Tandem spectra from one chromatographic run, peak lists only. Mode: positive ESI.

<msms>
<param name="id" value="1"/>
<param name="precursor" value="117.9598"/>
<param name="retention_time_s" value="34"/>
<mass>58.0650 59.0728 76.9328 59.9301</mass>
<h>100 63 9 5</h>
</msms>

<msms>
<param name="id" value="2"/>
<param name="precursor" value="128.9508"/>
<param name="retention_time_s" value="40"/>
<mass>106.0040 87.9934 101.0252 69.9828 105.0031 83.0145 86.9925 124.0147 119.0359 68.9819</mass>
<h>100 75 42 27 21 17 17 11 11 6</h>
</msms>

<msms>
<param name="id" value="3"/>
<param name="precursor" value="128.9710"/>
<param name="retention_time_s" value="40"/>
<mass>87.9935 106.0042 101.0253 69.9829 83.0146 86.9926 105.0032 68.9820</mass>
<h>100 76 34 33 32 21 16 7</h>
</msms>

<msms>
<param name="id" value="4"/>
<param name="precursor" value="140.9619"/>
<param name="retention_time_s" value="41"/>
<mass>82.0137 100.0243 58.9977 77.0083 55.9453 118.0350 71.9401</mass>
<h>100 96 57 22 13 11 6</h>
</msms>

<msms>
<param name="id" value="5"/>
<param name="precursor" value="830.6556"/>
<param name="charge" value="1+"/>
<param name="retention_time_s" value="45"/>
<mass>122.9244 206.8858 274.8736 190.9118 290.8475 258.8995</mass>
<h>100 46 29 22 13 5</h>
</msms>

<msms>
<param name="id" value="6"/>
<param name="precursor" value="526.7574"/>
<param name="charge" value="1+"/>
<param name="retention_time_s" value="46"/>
<mass>365.1063 122.9244 347.0954 439.8738 519.1434 347.0210 87.8953</mass>
<h>100 16 15 6 6 5 5</h>
</msms>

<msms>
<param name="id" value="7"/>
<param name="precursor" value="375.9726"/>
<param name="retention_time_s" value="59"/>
<mass>214.0713 168.0657 196.0605 145.9661 149.9610 219.9667 191.9718 90.9477 165.9926 122.0601</mass>
<h>100 62 13 12 10 7 7 6 6 5</h>
</msms>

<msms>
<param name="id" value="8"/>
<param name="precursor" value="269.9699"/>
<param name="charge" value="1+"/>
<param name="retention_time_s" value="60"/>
<mass>136.0627 113.9643 137.0659 72.9374 128.9640 90.9482 138.0696 85.0289 156.9594</mass>
<h>100 30 27 10 10 9 8 8 5</h>
</msms>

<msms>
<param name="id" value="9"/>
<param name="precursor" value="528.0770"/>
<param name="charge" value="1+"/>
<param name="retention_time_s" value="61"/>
<mass>292.0248 234.0191 136.0759 165.0545 262.0146 337.0570 182.0821 215.9725 261.0417 188.0124</mass>
<h>100 67 23 19 13 11 11 10 8 8</h>
</msms>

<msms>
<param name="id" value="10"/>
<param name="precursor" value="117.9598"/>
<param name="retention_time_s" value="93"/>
<mass>58.0650 59.0728 76.9328</mass>
<h>100 64 6</h>
</msms>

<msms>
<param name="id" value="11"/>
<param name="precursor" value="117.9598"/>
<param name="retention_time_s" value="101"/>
<mass>58.0650 59.0728 76.9329</mass>
<h>100 60 7</h>
</msms>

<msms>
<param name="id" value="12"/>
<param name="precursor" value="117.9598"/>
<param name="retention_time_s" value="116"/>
<mass>58.0650 59.0728 76.9328</mass>
<h>100 63 7</h>
</msms>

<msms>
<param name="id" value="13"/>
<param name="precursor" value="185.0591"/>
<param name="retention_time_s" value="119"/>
<mass>126.0104 116.9718 53.9389 117.9796 75.9452 98.9613 88.9522 70.9416 57.9347 107.0600</mass>
<h>100 56 23 17 13 13 12 10 9 9</h>
</msms>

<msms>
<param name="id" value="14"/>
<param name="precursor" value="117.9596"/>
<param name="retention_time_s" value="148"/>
<mass>58.0650 59.0728 76.9328</mass>
<h>100 66 5</h>
</msms>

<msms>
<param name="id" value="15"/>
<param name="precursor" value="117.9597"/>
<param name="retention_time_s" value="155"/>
<mass>58.0651 59.0729 76.9329</mass>
<h>100 65 5</h>
</msms>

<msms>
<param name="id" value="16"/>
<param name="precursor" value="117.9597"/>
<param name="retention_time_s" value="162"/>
<mass>58.0650 59.0728 76.9328</mass>
<h>100 64 5</h>
</msms>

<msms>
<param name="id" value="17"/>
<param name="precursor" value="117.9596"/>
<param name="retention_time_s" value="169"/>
<mass>58.0650 59.0728 76.9328</mass>
<h>100 64 5</h>
</msms>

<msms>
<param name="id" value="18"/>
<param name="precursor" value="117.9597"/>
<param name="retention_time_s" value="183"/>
<mass>58.0654 59.0732 76.9333</mass>
<h>100 63 4</h>
</msms>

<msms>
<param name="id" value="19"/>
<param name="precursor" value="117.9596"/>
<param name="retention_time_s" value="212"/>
<mass>58.0653 59.0732 76.9332</mass>
<h>100 63 5</h>
</msms>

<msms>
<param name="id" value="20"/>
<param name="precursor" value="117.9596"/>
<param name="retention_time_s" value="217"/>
<mass>58.0650 59.0728 76.9329</mass>
<h>100 63 5</h>
</msms>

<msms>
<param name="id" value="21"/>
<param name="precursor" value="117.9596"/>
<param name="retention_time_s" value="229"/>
<mass>58.0650 59.0728</mass>
<h>100 64</h>
</msms>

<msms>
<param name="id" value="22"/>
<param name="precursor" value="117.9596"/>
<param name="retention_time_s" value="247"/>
<mass>58.0650 59.0728</mass>
<h>100 63</h>
</msms>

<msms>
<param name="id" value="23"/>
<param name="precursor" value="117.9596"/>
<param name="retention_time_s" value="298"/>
<mass>58.0650 59.0728</mass>
<h>100 64</h>
</msms>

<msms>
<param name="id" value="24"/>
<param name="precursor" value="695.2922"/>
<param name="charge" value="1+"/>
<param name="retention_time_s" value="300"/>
<mass>166.0875 138.0923 480.1809 217.1356 357.1483 243.1152 329.1161 216.1406 313.1574 228.1409</mass>
<h>100 79 49 48 39 36 36 35 30 30</h>
</msms>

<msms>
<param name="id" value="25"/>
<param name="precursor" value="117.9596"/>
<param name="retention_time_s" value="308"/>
<mass>58.0650 59.0728</mass>
<h>100 63</h>
</msms>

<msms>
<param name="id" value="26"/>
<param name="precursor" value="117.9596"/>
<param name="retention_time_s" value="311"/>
<mass>58.0650 59.0728</mass>
<h>100 64</h>
</msms>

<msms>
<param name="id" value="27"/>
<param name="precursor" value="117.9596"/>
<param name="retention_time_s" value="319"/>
<mass>58.0650 59.0729</mass>
<h>100 63</h>
</msms>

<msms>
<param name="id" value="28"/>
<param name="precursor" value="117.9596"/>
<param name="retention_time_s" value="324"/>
<mass>58.0650 59.0728</mass>
<h>100 64</h>
</msms>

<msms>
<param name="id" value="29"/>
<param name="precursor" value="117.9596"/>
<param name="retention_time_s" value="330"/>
<mass>58.0650 59.0728</mass>
<h>100 67</h>
</msms>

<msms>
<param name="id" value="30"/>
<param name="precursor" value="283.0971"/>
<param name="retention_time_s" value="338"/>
<mass>123.0448 133.0292 147.0451 103.0547 119.0498 131.0500 191.0867 145.0658 173.0611 237.0925</mass>
<h>100 39 28 15 13 10 9 8 8 8</h>
</msms>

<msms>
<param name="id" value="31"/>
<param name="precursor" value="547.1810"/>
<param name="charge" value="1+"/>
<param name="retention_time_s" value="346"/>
<mass>309.0766 291.0661 263.0707 281.0817 123.0440 147.0441 273.0554 267.0659 235.0759 199.0392</mass>
<h>100 51 21 14 12 9 8 8 7 5</h>
</msms>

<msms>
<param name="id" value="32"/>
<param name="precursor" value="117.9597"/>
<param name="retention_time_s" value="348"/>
<mass>58.0650 59.0728</mass>
<h>100 63</h>
</msms>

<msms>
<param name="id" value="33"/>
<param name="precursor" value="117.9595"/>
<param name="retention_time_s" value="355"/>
<mass>58.0650 59.0728</mass>
<h>100 67</h>
</msms>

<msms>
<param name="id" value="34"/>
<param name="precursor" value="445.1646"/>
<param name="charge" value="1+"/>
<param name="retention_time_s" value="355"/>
<mass>123.0447 161.0607 173.0612 131.0501 149.0609 137.0602 269.0836 163.0762 187.0766 281.0830</mass>
<h>100 23 21 11 10 9 8 8 6 6</h>
</msms>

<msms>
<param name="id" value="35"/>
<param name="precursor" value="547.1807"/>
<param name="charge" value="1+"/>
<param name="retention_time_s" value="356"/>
<mass>309.0772 123.0442 187.0394 263.0710 281.0823 291.0670 175.0395 199.0401 295.0968 267.0645</mass>
<h>100 56 43 35 26 19 17 14 12 11</h>
</msms>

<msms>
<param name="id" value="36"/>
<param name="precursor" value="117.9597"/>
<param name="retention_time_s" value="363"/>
<mass>58.0650 59.0728</mass>
<h>100 60</h>
</msms>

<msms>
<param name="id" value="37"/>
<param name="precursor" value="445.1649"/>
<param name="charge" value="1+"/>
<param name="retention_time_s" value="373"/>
<mass>123.0448 173.0612 161.0610 137.0608 163.0764 145.0658 149.0607 295.0981 269.0839 131.0503</mass>
<h>100 22 22 14 10 10 7 6 6 6</h>
</msms>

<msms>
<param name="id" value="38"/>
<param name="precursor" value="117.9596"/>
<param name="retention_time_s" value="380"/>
<mass>58.0650 59.0728</mass>
<h>100 64</h>
</msms>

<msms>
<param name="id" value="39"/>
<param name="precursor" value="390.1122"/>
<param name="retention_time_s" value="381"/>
<mass>244.0434 287.0851 216.0482 202.0326</mass>
<h>100 20 17 10</h>
</msms>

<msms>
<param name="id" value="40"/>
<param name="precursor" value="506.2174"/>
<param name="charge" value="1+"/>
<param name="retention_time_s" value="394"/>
<mass>488.2114 320.1309 428.1533 123.0449 270.1149 442.1697 429.1613 167.0717 139.0399 294.1161</mass>
<h>100 67 53 47 43 42 41 36 35 32</h>
</msms>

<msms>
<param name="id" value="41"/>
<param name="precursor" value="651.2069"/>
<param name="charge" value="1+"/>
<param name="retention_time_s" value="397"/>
<mass>173.0600 389.0669 269.0820 123.0440 256.0737 242.0579 257.0816 147.0440 163.0393 251.0709</mass>
<h>100 81 69 40 37 30 29 29 28 27</h>
</msms>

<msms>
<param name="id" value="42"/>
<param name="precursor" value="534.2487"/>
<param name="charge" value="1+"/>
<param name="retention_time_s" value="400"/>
<mass>340.0339 358.0438 488.2078 228.0026 320.1283 339.0315 123.0438 147.0439 167.0710 163.0391</mass>
<h>100 45 44 16 15 12 12 11 10 10</h>
</msms>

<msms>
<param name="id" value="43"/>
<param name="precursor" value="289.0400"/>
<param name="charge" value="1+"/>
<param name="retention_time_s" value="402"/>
<mass>220.9897 239.0003 174.9843 203.9869 221.9976 192.9946 202.9794 244.0053</mass>
<h>100 24 11 7 5 5 4 4</h>
</msms>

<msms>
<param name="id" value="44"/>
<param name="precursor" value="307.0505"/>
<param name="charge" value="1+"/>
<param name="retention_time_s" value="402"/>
<mass>220.9913 239.0018 244.0079 203.9881 221.0131 219.9828 298.0090 225.1424 221.9989</mass>
<h>100 18 17 11 6 6 5 4 4</h>
</msms>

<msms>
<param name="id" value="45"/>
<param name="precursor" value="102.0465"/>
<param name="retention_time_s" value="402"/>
<mass>56.9647 102.0463 76.0306 58.0651</mass>
<h>100 12 4 4</h>
</msms>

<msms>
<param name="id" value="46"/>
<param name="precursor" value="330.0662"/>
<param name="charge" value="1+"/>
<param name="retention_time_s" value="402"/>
<mass>220.9899 244.0061 239.0008 203.9870 221.9979 219.9822</mass>
<h>100 28 19 10 7 5</h>
</msms>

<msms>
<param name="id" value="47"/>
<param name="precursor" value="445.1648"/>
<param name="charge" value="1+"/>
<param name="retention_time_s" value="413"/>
<mass>123.0447 173.0612 161.0608 137.0606 269.0832 149.0605 175.0770 281.0824 131.0492 187.0758</mass>
<h>100 16 15 9 9 8 7 6 5 5</h>
</msms>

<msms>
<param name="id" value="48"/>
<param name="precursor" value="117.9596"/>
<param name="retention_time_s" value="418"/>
<mass>58.0650 59.0728</mass>
<h>100 66</h>
</msms>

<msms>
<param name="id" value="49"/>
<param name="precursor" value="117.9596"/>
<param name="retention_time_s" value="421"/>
<mass>58.0650 59.0728</mass>
<h>100 65</h>
</msms>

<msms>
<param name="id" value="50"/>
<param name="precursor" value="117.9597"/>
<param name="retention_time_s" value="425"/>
<mass>58.0650 59.0729</mass>
<h>100 63</h>
</msms>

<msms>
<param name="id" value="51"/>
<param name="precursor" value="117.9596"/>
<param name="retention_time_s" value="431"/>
<mass>58.0650 59.0728</mass>
<h>100 66</h>
</msms>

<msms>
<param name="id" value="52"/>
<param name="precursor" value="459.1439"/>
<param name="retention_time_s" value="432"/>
<mass>123.0448 295.0991 161.0608 131.0500 173.0607 147.0449 293.0826 265.0882 145.0655 267.1028</mass>
<h>100 21 13 12 10 10 10 9 9 8</h>
</msms>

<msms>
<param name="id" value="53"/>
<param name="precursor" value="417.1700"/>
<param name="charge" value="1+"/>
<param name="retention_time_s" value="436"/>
<mass>123.0439 161.0597 237.0916 225.0914 187.0760</mass>
<h>100 42 16 13 5</h>
</msms>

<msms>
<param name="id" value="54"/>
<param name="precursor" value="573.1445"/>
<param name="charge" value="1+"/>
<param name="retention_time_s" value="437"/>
<mass>177.0924 145.0658 379.0660 361.0548 235.0070 376.0418 338.0263 320.0164 350.0260 351.0334</mass>
<h>100 37 20 16 15 13 13 12 11 10</h>
</msms>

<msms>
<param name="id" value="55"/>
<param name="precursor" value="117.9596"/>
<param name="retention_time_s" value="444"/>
<mass>58.0650 59.0728</mass>
<h>100 62</h>
</msms>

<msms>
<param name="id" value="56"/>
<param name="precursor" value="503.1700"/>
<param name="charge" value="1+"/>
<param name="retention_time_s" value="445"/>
<mass>123.0440 163.0390 293.0812 161.0598 149.0598 279.0667 265.0863 317.0824 294.0541 307.0963</mass>
<h>100 16 15 15 15 14 14 13 12 12</h>
</msms>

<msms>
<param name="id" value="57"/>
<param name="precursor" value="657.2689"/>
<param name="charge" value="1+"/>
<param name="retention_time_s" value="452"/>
<mass>123.0446 149.0606 131.0498 161.0606 137.0240 231.0669 445.2040 207.1030 611.2675 269.0830</mass>
<h>100 76 49 32 29 15 14 13 12 12</h>
</msms>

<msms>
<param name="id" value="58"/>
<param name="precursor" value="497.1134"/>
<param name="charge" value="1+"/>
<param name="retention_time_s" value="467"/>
<mass>218.9746 203.9873 332.0135 219.9821 131.0493 236.9853 149.0598 237.9931 350.0244 333.0211</mass>
<h>100 30 27 25 18 15 11 10 8 7</h>
</msms>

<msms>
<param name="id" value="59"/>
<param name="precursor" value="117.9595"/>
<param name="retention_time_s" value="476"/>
<mass>58.0650 59.0728</mass>
<h>100 64</h>
</msms>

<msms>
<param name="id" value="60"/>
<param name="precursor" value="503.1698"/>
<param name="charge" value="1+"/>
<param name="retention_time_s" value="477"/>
<mass>123.0439 317.0815 335.0923 319.0967 147.0440 289.0861 305.0825 321.0762 137.0235 307.0975</mass>
<h>100 15 14 12 10 9 9 8 8 8</h>
</msms>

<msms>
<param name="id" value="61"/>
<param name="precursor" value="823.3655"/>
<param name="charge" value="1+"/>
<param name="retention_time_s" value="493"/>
<mass>382.1388 423.1786 367.1159 323.0891 303.0627 377.1358 382.0833 318.0874</mass>
<h>100 45 29 23 16 8 5 4</h>
</msms>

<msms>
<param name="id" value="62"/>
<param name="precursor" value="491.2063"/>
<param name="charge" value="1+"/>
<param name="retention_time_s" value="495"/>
<mass>123.0447 149.0607 131.0499 161.0604 103.0547 173.0611 175.0767 269.0833 163.0765</mass>
<h>100 76 55 14 13 8 7 6 6</h>
</msms>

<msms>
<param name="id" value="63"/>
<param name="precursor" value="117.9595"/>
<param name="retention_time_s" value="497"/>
<mass>58.0650 59.0728</mass>
<h>100 63</h>
</msms>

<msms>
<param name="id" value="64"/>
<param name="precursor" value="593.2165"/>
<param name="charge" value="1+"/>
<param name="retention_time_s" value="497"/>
<mass>123.0439 161.0597 149.0597 173.0598 163.0757 131.0490 269.0814 175.0761 133.0649 281.0827</mass>
<h>100 93 17 13 11 11 9 6 6 6</h>
</msms>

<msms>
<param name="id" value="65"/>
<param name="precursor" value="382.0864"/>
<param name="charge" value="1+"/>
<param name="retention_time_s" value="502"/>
<mass>370.0502 352.0393 221.9977 308.0636 203.9866 240.0084 280.0693 220.9902 249.0914 267.0657</mass>
<h>100 96 31 31 29 26 20 20 19 16</h>
</msms>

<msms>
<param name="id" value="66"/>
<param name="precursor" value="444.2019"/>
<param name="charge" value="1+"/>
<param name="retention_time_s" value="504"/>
<mass>307.0609 335.0920 279.0661 307.0975 123.0440 279.1020 251.0713 147.0433 255.0657</mass>
<h>100 91 27 15 8 7 7 4 4</h>
</msms>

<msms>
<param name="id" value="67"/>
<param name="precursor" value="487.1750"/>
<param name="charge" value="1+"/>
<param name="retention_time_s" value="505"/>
<mass>123.0438 165.0546 267.1020 265.0864 161.0595 193.0860 254.0576 131.0489 149.0596 147.0440</mass>
<h>100 25 20 14 12 12 10 9 8 7</h>
</msms>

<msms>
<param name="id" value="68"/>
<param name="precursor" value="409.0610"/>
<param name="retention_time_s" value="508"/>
<mass>189.0523 215.0682 263.0319 239.0009 237.9927 240.0084 147.0440 350.0238 169.0257 364.1291</mass>
<h>100 76 52 22 20 20 17 11 11 10</h>
</msms>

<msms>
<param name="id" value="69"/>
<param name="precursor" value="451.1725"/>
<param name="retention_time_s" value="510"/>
<mass>219.9817 351.0271 262.0118 220.9876 218.9745 261.0088 237.9926 364.0033 221.9954 345.9940</mass>
<h>100 73 59 52 52 48 41 34 32 31</h>
</msms>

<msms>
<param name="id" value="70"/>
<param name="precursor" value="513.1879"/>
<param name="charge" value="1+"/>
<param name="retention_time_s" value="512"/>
<mass>188.0445 513.1899 189.0522 471.1414 296.0642 144.0190 306.0883 123.0441 322.0829</mass>
<h>100 93 18 12 8 7 6 5 5</h>
</msms>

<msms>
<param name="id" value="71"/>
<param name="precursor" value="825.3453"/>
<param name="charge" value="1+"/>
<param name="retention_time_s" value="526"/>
<mass>451.1734 397.1630 405.1312 186.0652 726.4795</mass>
<h>100 88 14 4 4</h>
</msms>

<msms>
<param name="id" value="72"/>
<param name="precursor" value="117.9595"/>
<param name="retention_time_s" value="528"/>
<mass>58.0650 59.0728</mass>
<h>100 62</h>
</msms>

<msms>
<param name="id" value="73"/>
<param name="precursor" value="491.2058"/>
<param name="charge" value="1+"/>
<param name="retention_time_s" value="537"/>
<mass>123.0440 149.0597 161.0597 217.0497 173.0598 269.0812 131.0492 187.0758 175.0755 281.0822</mass>
<h>100 15 13 12 9 9 8 7 6 5</h>
</msms>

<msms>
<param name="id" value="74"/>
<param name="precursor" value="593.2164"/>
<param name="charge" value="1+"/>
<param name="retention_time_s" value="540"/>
<mass>123.0447 161.0607 149.0608 131.0500 173.0613 163.0767 269.0836 175.0768 187.0762 295.0987</mass>
<h>100 26 23 14 12 11 10 7 6 6</h>
</msms>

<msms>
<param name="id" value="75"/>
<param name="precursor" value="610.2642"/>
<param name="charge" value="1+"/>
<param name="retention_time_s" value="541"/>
<mass>293.0818 123.0441 339.1234 281.0817 149.0597 131.0492 263.0705 161.0595 269.0811 265.0856</mass>
<h>100 53 51 46 36 23 21 20 18 17</h>
</msms>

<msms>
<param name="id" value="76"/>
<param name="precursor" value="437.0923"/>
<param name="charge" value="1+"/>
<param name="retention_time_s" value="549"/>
<mass>352.0396 311.0009 194.9740 212.9848 211.9771 337.0164 322.0296 294.0350 340.0391 266.0251</mass>
<h>100 45 41 35 28 22 22 21 17 17</h>
</msms>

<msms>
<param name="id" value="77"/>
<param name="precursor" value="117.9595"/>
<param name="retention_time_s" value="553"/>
<mass>58.0650 59.0728</mass>
<h>100 63</h>
</msms>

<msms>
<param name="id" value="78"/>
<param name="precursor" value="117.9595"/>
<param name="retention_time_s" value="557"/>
<mass>58.0650 59.0728</mass>
<h>100 62</h>
</msms>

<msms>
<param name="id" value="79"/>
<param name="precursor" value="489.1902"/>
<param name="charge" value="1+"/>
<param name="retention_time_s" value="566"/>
<mass>161.0598 225.0916 211.0759 163.0755 145.0649 185.0600 373.0714 212.0837 237.0917 197.0600</mass>
<h>100 22 14 14 12 11 9 9 9 8</h>
</msms>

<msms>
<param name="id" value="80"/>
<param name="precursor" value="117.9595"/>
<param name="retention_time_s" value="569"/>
<mass>58.0653 59.0731</mass>
<h>100 61</h>
</msms>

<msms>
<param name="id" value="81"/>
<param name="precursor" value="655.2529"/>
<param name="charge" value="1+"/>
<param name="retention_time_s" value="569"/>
<mass>123.0447 161.0608 147.0450 165.0558 167.0713 375.0891 149.0607 139.0397 131.0498 231.0674</mass>
<h>100 51 46 34 23 22 21 15 14 14</h>
</msms>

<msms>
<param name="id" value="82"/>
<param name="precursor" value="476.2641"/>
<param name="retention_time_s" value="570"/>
<mass>297.1147 284.1313 121.0654 269.0833 123.0448 163.0766 147.0455 256.1350 149.0599 164.0714</mass>
<h>100 16 15 15 13 12 11 10 8 7</h>
</msms>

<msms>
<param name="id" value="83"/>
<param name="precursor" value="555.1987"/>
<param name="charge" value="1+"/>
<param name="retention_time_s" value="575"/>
<mass>469.1265 381.0744 409.0692 468.1191 485.1214 514.1609 423.0855 383.0529 441.0957 439.0797</mass>
<h>100 75 70 55 43 33 27 23 19 17</h>
</msms>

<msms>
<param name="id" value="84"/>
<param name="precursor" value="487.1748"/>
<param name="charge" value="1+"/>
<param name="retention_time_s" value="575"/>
<mass>123.0440 362.1394 161.0598 124.0474 373.1325 228.0670 212.0800 225.0910 402.1720 211.0750</mass>
<h>100 50 46 31 31 29 28 25 24 23</h>
</msms>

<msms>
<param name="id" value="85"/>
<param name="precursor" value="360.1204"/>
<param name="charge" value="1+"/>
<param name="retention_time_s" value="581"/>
<mass>85.0646 275.0564 288.0642 276.0648 102.0631 176.0873 257.1179 319.6561</mass>
<h>100 33 19 8 6 5 5 5</h>
</msms>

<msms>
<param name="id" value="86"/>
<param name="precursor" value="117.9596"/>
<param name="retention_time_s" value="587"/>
<mass>58.0650 59.0728</mass>
<h>100 64</h>
</msms>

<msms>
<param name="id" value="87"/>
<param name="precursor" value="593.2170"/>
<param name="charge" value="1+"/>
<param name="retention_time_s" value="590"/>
<mass>351.1257 123.0447 149.0607 131.0499 213.0929 171.0818 523.1435 147.0450 227.1087 187.0767</mass>
<h>100 91 80 73 66 43 40 38 38 33</h>
</msms>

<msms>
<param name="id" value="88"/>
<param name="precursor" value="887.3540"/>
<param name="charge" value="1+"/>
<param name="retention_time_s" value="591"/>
<mass>318.1125 375.1468 403.1418 358.1433 239.0939 228.0656 374.1401 444.1812 347.1503 229.0722</mass>
<h>100 80 63 60 14 14 13 10 9 8</h>
</msms>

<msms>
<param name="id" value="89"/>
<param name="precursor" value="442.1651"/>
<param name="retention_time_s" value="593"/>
<mass>345.1366 401.1276 330.1129 226.0881 224.1073 288.1035 344.1288 328.1333 254.0821 255.0897</mass>
<h>100 38 36 25 24 23 22 21 19 18</h>
</msms>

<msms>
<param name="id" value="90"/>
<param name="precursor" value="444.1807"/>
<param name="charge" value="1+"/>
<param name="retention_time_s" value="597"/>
<mass>318.1132 358.1443 228.0660 239.0945 403.1426 375.1473 173.0837 317.1053 242.0817 374.1020</mass>
<h>100 65 20 13 11 11 10 10 10 8</h>
</msms>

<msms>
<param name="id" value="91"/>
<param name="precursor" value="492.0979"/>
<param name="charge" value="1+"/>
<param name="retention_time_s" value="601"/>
<mass>219.9820 350.0234 368.0340 237.9926 261.9926 218.9743 147.0441 220.9900 322.0287 233.9614</mass>
<h>100 59 36 28 24 13 10 9 8 8</h>
</msms>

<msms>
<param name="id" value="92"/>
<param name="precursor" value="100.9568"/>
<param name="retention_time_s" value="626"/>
<mass>59.0602 60.0442 58.0286 56.0574</mass>
<h>100 40 7 7</h>
</msms>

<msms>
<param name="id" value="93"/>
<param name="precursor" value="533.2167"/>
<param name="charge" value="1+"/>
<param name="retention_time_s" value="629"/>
<mass>123.0448 265.0883 293.0837 147.0450 149.0608 165.0560 131.0500 295.0995 323.1308 267.1040</mass>
<h>100 73 69 62 59 51 49 39 38 35</h>
</msms>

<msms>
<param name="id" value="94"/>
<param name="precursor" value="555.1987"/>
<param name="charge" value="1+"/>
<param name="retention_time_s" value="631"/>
<mass>555.1998 509.1580 411.0858 215.0684 189.0523 305.1155 361.1049 318.0738 455.1110 514.1584</mass>
<h>100 53 46 29 28 27 22 20 19 15</h>
</msms>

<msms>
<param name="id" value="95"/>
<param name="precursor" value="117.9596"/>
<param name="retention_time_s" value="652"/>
<mass>58.0650 59.0728</mass>
<h>100 65</h>
</msms>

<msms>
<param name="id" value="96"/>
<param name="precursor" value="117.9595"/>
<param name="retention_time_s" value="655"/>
<mass>58.0653 59.0732</mass>
<h>100 62</h>
</msms>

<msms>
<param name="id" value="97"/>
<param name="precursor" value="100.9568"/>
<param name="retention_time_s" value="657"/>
<mass>59.0602 60.0442 58.0285</mass>
<h>100 36 9</h>
</msms>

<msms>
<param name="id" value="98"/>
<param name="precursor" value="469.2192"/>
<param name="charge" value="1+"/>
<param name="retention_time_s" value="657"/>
<mass>469.2197 425.1588 409.1617 277.1034 454.1975 365.1374 309.0730 259.0964 264.9826 323.0868</mass>
<h>100 19 12 9 7 5 5 4 4 4</h>
</msms>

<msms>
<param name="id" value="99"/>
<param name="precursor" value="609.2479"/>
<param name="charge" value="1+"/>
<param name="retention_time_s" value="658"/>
<mass>149.0608 131.0500 563.2476 123.0448 103.0546 161.0607 163.0763 147.0445 295.0974 145.0656</mass>
<h>100 81 32 28 16 15 6 6 6 5</h>
</msms>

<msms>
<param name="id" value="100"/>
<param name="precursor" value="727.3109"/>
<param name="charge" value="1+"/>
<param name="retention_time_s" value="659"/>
<mass>123.0458 149.0619 165.0573 147.0463 151.0777 161.0622 121.0666 167.0730 193.0890 225.0947</mass>
<h>100 63 45 39 36 33 21 20 16 14</h>
</msms>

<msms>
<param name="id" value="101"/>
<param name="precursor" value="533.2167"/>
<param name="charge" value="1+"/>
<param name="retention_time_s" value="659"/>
<mass>265.0882 123.0447 293.0840 147.0450 149.0608 161.0608 131.0500 148.0529 277.0886 295.0991</mass>
<h>100 86 79 74 67 50 49 38 38 35</h>
</msms>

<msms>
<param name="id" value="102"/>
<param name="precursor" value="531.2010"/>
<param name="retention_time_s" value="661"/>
<mass>279.0659 293.0816 277.0869 255.0658 280.0743 263.0710 265.0862 267.0654 147.0441 295.0605</mass>
<h>100 80 39 39 38 37 27 23 23 23</h>
</msms>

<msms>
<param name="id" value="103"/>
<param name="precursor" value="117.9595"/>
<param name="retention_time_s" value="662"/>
<mass>58.0650 59.0728</mass>
<h>100 62</h>
</msms>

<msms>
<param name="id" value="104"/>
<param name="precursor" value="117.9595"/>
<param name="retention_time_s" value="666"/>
<mass>58.0650 59.0728</mass>
<h>100 66</h>
</msms>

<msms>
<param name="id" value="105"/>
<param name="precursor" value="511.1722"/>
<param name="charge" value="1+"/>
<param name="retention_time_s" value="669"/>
<mass>470.1345 424.0931 411.0852 441.0957 171.0418 383.0905 511.1736 267.0271 215.0681 396.0978</mass>
<h>100 77 74 42 30 21 18 18 17 15</h>
</msms>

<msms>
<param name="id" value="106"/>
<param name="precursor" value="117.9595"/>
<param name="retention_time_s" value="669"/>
<mass>58.0650 59.0728</mass>
<h>100 62</h>
</msms>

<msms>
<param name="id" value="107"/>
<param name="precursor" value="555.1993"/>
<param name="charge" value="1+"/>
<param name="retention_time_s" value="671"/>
<mass>259.0947 215.0684 555.2001 170.0339 277.0476 189.0513 169.0257 468.1221 322.0807 514.1597</mass>
<h>100 98 31 22 16 14 13 9 8 8</h>
</msms>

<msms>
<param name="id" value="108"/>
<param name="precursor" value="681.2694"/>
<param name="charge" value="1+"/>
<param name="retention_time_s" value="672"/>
<mass>373.0716 400.0953 413.1034 131.0491 149.0597 419.1136 123.0440 402.1112</mass>
<h>100 34 17 17 14 11 7 4</h>
</msms>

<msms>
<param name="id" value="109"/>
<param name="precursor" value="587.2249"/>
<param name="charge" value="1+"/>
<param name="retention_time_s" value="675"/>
<mass>334.1196 215.0692 186.0664 171.0428 319.0964 311.1306 169.0269 161.0610 382.1699 269.0888</mass>
<h>100 67 50 46 41 22 14 6 6 5</h>
</msms>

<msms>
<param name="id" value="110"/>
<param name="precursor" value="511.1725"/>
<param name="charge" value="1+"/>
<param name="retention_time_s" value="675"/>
<mass>470.1349 424.0935 411.0853 441.0956 383.0906 171.0421 238.0247 264.0400 396.0995 266.0199</mass>
<h>100 84 60 29 25 22 14 12 12 11</h>
</msms>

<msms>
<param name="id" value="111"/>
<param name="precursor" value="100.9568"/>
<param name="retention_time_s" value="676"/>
<mass>59.0603 60.0443 58.0287 70.0366</mass>
<h>100 45 6 5</h>
</msms>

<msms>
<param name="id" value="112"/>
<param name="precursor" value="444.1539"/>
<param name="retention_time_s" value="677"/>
<mass>161.0595 330.1145 227.0702 199.0748 255.0654 213.0912 198.0666 225.0912 197.0593 201.0545</mass>
<h>100 70 69 41 34 33 33 32 31 28</h>
</msms>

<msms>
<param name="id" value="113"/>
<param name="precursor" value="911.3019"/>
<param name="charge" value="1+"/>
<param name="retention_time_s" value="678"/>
<mass>467.1476 329.1154 252.0396 398.1134 426.1087 171.0417 266.0555 397.1059 279.0264 280.0353</mass>
<h>100 50 34 28 27 27 20 12 11 10</h>
</msms>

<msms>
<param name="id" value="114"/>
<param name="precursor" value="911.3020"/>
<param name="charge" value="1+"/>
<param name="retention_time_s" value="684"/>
<mass>467.1458 329.1142 252.0388 426.1067 398.1120 171.0413 266.0542 280.0343 169.0623 397.1035</mass>
<h>100 61 37 33 33 25 24 13 11 11</h>
</msms>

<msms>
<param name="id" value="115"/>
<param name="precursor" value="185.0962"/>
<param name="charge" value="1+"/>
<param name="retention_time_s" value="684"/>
<mass>98.9612 116.9719 117.9797 99.9690 75.9452 57.9347 58.9425 84.9455 126.9674 114.9562</mass>
<h>100 71 36 29 29 27 17 12 10 10</h>
</msms>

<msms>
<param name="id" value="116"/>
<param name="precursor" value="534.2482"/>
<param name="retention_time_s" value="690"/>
<mass>201.0910 237.0914 161.0597 256.0732 345.1131 213.0915 187.0755 265.0863 219.0810 227.0704</mass>
<h>100 29 28 23 22 19 17 16 16 15</h>
</msms>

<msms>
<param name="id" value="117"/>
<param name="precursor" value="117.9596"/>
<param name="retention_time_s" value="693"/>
<mass>58.0650 59.0728 95.0490</mass>
<h>100 62 5</h>
</msms>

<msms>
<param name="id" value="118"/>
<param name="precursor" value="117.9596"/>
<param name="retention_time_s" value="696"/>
<mass>58.0649 59.0727</mass>
<h>100 65</h>
</msms>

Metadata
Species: Piper
Mass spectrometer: Orbitrap ID-X
Study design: Twenty-seven Piper species were profiled by untargeted LC-HRMS to survey their chemistry, especially alkaloids. Leaf extracts were analysed in data-dependent acquisition mode. Each run is a different species.
Preparation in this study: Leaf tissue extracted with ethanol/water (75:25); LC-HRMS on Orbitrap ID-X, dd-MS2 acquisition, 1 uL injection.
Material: leaf
Extract: ethanol/water 75:25
Method: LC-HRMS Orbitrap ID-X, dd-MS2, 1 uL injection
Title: Piper Plants LC-HRMS Screening
Tags: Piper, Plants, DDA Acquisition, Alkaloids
